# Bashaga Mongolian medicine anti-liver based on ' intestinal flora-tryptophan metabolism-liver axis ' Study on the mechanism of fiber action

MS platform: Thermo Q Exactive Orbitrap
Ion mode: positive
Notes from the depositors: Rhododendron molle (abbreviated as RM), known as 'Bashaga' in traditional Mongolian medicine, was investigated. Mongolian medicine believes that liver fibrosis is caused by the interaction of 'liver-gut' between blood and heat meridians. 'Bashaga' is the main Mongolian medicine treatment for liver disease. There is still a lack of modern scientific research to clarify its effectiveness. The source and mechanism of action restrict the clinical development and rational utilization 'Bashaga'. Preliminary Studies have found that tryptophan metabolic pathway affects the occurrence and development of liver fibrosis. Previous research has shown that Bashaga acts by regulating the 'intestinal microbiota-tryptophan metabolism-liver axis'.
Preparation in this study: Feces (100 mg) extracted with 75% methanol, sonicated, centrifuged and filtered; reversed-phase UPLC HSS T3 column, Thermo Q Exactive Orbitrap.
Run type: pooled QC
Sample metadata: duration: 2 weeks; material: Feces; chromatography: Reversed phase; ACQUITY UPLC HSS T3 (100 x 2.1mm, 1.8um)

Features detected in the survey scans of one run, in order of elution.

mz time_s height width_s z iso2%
199.976 4 6.4e5 56 - -
151.938 4 3.4e5 34 - -
178.991 17 5.1e5 56 - -
135.946 24 6.5e5 37 - -
141.954 30 2.0e5 24 - -
155.975 43 9.9e5 60 1 -
141.953 50 2.0e5 26 - -
107.951 52 6.6e5 15 - -
258.990 58 1.7e6 10 - -
235.974 58 1.5e6 12 - -
221.931 58 1.5e6 12 - -
112.113 58 8.2e5 17 - -
249.926 58 8.0e5 12 - -
272.942 58 6.3e5 6 - -
236.975 58 4.7e5 6 - -
227.945 58 4.3e5 10 - -
146.997 58 3.6e5 13 - -
266.911 58 3.1e5 10 - -
261.006 60 2.3e6 10 1 -
124.042 60 2.0e6 10 - -
245.995 60 1.6e6 8 - -
129.016 60 9.2e5 10 - -
217.005 60 7.1e5 8 - -
260.961 60 6.5e5 8 - -
170.041 60 5.2e5 10 - -
152.033 60 4.4e5 10 - -
114.988 62 2.4e6 8 - -
416.917 62 2.2e6 8 - -
372.944 62 2.1e6 8 - -
151.009 62 2.0e6 8 1 -
468.914 62 2.0e6 8 - -
142.035 62 2.0e6 10 - -
240.953 62 1.7e6 10 - -
330.931 62 1.6e6 8 - -
174.025 62 1.6e6 10 - -
348.942 62 1.6e6 8 - -
302.936 62 1.6e6 8 1 -
120.981 62 1.5e6 8 - -
263.010 62 1.5e6 10 - -
470.912 62 1.4e6 8 - -
